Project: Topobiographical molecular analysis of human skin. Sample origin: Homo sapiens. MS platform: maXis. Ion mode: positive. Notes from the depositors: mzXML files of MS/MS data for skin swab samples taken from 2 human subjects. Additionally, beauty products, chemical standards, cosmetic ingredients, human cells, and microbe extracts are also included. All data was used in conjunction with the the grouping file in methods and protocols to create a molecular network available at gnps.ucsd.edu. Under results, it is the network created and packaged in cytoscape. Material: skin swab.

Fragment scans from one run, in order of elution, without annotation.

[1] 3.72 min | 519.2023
# ABUNDANT, > 50 %
107.0827 143.1022 197.1334 215.1319 232.1532 233.7919 265.1790 283.1192 286.0349 315.1212 378.2294 387.7696 415.2576 417.1436 482.0330 498.4817 517.2778
# LESS ABUNDANT, 10–50 %
101.0577 133.0903 210.0908 222.0540 263.0562 322.1800 342.0619 385.1315 411.2725 480.4734 498.5848

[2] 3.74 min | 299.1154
# ABUNDANT, > 50 %
257.2450
# LESS ABUNDANT, 10–50 %
97.1059 125.0971 128.0653 129.1294 133.0904 137.0948 152.0608 163.0757 165.0135 165.0748 175.1451 183.0736 194.1106 201.1284 208.9483 211.0543 212.0636 237.0916 239.2343 252.1123 258.2484 263.1240 275.2614 279.1392 283.1699 287.0445 297.1531

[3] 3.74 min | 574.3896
# ABUNDANT, > 50 %
107.0704 129.0910 131.0706 132.0900 147.1031 183.0845 184.0648 191.1263 193.1177 197.1111 220.1178 243.1524 283.1639 299.1114 338.1100 365.1272 366.1432 432.2865 454.4257 510.9893 521.3101 557.3492 571.4163

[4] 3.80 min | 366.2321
# ABUNDANT, > 50 %
122.1022 132.0945 158.1125 161.1367 251.0401 263.0110 271.1204 303.1910 347.0698 364.2234

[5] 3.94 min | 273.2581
# ABUNDANT, > 50 %
212.2014
# LESS ABUNDANT, 10–50 %
213.2046 273.2542
# LOW ABUNDANCE, ≤ 10 %
119.0829 128.9510 142.0767 175.9749 193.0598 198.1425 214.0951 226.2361 239.0697 256.1458

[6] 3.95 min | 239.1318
# ABUNDANT, > 50 %
105.0342 163.0763
# LESS ABUNDANT, 10–50 %
164.0789
# LOW ABUNDANCE, ≤ 10 %
105.0647 106.0365 107.0396 113.0624 135.0771 173.1302 191.0045 196.0881 218.1137 222.1545 237.1104

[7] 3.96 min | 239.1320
# ABUNDANT, > 50 %
163.0762
# LESS ABUNDANT, 10–50 %
105.0343 164.0802
# LOW ABUNDANCE, ≤ 10 %
106.0370 123.0459 197.0163

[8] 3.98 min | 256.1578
# ABUNDANT, > 50 %
163.0763
# LESS ABUNDANT, 10–50 %
103.0763 105.0340 164.0784
# LOW ABUNDANCE, ≤ 10 %
125.0985 153.0047 158.9687 162.9905 165.0844 177.0737 181.1071 239.1276 240.1239

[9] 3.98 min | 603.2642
# ABUNDANT, > 50 %
365.1357
# LESS ABUNDANT, 10–50 %
261.1111 366.1392 367.1326 387.1476 504.6947
# LOW ABUNDANCE, ≤ 10 %
113.0941 129.1046 173.1328 182.1441 201.0439 205.1209 209.0835 279.1404 297.0604 299.1303 346.8922 349.1807 352.9094 364.6584 370.8462 403.9195 404.7110 465.2759 498.1726 540.2725 555.3066 586.3741

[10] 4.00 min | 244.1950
# ABUNDANT, > 50 %
226.1797
# LESS ABUNDANT, 10–50 %
180.1763 198.1863 208.1702 209.1546
# LOW ABUNDANCE, ≤ 10 %
93.0736 104.9498 115.0753 120.0783 121.1002 128.1104 147.0799 149.1292 153.0948 163.1478 164.1490 165.0774 173.1314 181.1586 181.1802 183.0683 194.9789 199.1990 203.0249 208.1416 223.0814 227.1838 229.1792

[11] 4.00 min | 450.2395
# ABUNDANT, > 50 %
433.2063
# LESS ABUNDANT, 10–50 %
111.0438 155.0704 434.2092
# LOW ABUNDANCE, ≤ 10 %
127.0762 173.0753 217.1058 389.1751 432.0429 435.2137 447.2858

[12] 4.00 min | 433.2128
# ABUNDANT, > 50 %
433.2074
# LESS ABUNDANT, 10–50 %
111.0439
# LOW ABUNDANCE, ≤ 10 %
75.0794 107.0842 113.0590 127.0739 137.0600 154.0738 155.0716 156.0728 173.0779 175.0767 212.1303 217.1084 227.1268 231.1200 245.1411 261.1378 311.1459 323.1658 345.1544 374.0769 389.1829 389.8829 390.1836 401.2135 413.2214 431.1755

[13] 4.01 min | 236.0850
# ABUNDANT, > 50 %
236.0815
# LESS ABUNDANT, 10–50 %
105.0334 163.0762
# LOW ABUNDANCE, ≤ 10 %
91.0516 99.0452 111.0441 113.0624 120.9975 125.0949 145.0147 151.0729 155.0719 159.0366 163.0309 175.0241 181.0406 185.0175 189.9399 214.0573 214.0855 217.1037 218.1078 219.1460 221.1561 223.0714 229.0815 230.0860 234.1478

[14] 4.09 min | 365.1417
# ABUNDANT, > 50 %
365.1381
# LOW ABUNDANCE, ≤ 10 %
95.0828 143.1045 147.0773 163.0781 179.1005 182.8932 191.1087 213.0751 213.1709 226.1850 229.1879 243.1523 244.1453 251.0872 307.1863 309.1708 312.1634 323.0904 325.3493 331.0725 363.1750 363.2185

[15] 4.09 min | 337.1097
# ABUNDANT, > 50 %
337.1062
# LOW ABUNDANCE, ≤ 10 %
111.0817 139.1157 165.0032 192.1380 211.1496 215.1434 218.0049 233.1478 253.0854 332.0826 335.2215 335.2748

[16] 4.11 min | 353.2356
# ABUNDANT, > 50 %
353.2307
# LESS ABUNDANT, 10–50 %
351.2101
# LOW ABUNDANCE, ≤ 10 %
111.0839 137.0995 155.0724 248.0941 277.2166 284.0579 296.8582 307.0981 309.2060 311.1858 351.1810

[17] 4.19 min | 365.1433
# ABUNDANT, > 50 %
155.0699 171.0697 183.1055 297.1049 304.9453 363.2208
# LESS ABUNDANT, 10–50 %
107.0725 117.0716 149.9680 203.0503 212.0839 227.1430 239.8712 277.1442 310.2347

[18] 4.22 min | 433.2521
# ABUNDANT, > 50 %
227.1267 245.1386 415.2313
# LESS ABUNDANT, 10–50 %
171.1004 228.1277 246.1411 397.2213 416.2336
# LOW ABUNDANCE, ≤ 10 %
91.0553 97.1018 98.1075 107.0869 125.0920 135.0829 178.1122 189.1129 190.1096 217.1134 251.1660 259.0953 262.1283 374.8537 389.1684 398.2290 399.2205 412.2487 415.0832 431.1998

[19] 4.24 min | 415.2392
# ABUNDANT, > 50 %
119.0850 171.0992 189.1163 227.1275 413.2371
# LESS ABUNDANT, 10–50 %
97.0588 110.0720 135.0817 163.1062 170.9059 175.0450 185.1155 191.1116 211.1468 213.0520 223.0981 223.8173 245.1343 261.1106 275.1750 278.8911 379.2465 395.2487 397.2183 398.2289 413.2741

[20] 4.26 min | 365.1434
# ABUNDANT, > 50 %
101.0637 115.0070 163.0732 163.1138 189.1091 196.9325 259.1402 301.2279 307.1872 326.1892 328.1491 349.1805

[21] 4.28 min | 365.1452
# ABUNDANT, > 50 %
133.1019 149.0175 162.0592 199.1540 200.8748 220.9179 239.1912 243.0980 250.0615 293.1634 300.1420 302.0912 309.1606 311.2300 319.1078 325.1237
# LESS ABUNDANT, 10–50 %
348.2452 363.2193

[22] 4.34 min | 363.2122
# ABUNDANT, > 50 %
106.0381 139.1139 158.0950 164.0759 303.1355 360.2712
# LESS ABUNDANT, 10–50 %
163.0790 167.0652 171.1373 201.1650 242.1644 249.1850 307.1885 309.2052 323.1049 329.2520 333.1959 343.2321 361.1947 361.3513

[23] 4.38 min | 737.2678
# ABUNDANT, > 50 %
365.1353 395.1112
# LESS ABUNDANT, 10–50 %
256.1596 363.2130 365.0622 366.1038 366.1446 394.2286 396.1158
# LOW ABUNDANCE, ≤ 10 %
133.1087 177.1080 179.0980 183.1166 199.1259 202.1787 210.1138 217.1516 221.1425 227.1340 268.0617 269.1109 282.0475 322.1942 375.1897 414.9133 421.0427 499.2912 679.4730

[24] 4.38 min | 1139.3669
# ABUNDANT, > 50 %
395.1096 767.2308
# LESS ABUNDANT, 10–50 %
380.0848 396.1135 768.2372 769.2328
# LOW ABUNDANCE, ≤ 10 %
95.0868 123.0805 129.0729 145.1069 233.0720 235.1222 312.1390 365.0595 366.0794 367.1225 371.2021 381.0839 396.0544 397.1170 414.1320 421.1406 425.2387 496.0535 500.1712 523.1683 563.1674 654.7692

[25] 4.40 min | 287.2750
# ABUNDANT, > 50 %
226.2163
# LESS ABUNDANT, 10–50 %
227.2193 268.2686 270.2430
# LOW ABUNDANCE, ≤ 10 %
103.0722 113.0609 115.0539 178.1282 178.9756 195.1732 199.0614 227.2898 238.0733 242.0933 250.0457 265.1027 271.1622 271.2372 285.2792

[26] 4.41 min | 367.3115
# ABUNDANT, > 50 %
365.1360
# LESS ABUNDANT, 10–50 %
365.1016
# LOW ABUNDANCE, ≤ 10 %
120.0851 181.0616 187.1390 235.1314 247.0802 262.7178 265.1402 277.2137 278.0617 309.2559 319.0829 333.2214 338.2802 339.2825 349.3031 350.0720 351.2566 365.2061 367.3063

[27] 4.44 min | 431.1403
# ABUNDANT, > 50 %
431.1360
# LESS ABUNDANT, 10–50 %
270.2427 287.0579 330.0694 357.0637 371.0337 401.0911
# LOW ABUNDANCE, ≤ 10 %
187.0738 201.0553 207.0589 218.0609 219.0514 223.1487 231.0732 233.1177 241.0799 257.0775 301.0659 306.0852 313.0707 316.0507 331.0711 341.0618 358.0627 385.0498 386.0804 398.7379 416.1063

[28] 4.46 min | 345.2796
# ABUNDANT, > 50 %
226.2162
# LESS ABUNDANT, 10–50 %
105.0335 163.0761 164.0762 227.2179
# LOW ABUNDANCE, ≤ 10 %
98.0623 125.1016 134.0854 146.0834 163.0352 205.1921 215.1291 226.2621 233.1480 240.2348 251.0970 284.2194 287.2021 291.1586 293.2131 296.1531 329.0935 330.1077 338.6693 339.1854

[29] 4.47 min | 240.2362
# ABUNDANT, > 50 %
240.2323
# LESS ABUNDANT, 10–50 %
163.0766
# LOW ABUNDANCE, ≤ 10 %
95.0907 105.0330 109.1001 164.0841 183.1734 217.0995

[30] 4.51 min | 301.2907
# ABUNDANT, > 50 %
240.2327
# LESS ABUNDANT, 10–50 %
241.2367
# LOW ABUNDANCE, ≤ 10 %
240.2760 267.2257 299.3081
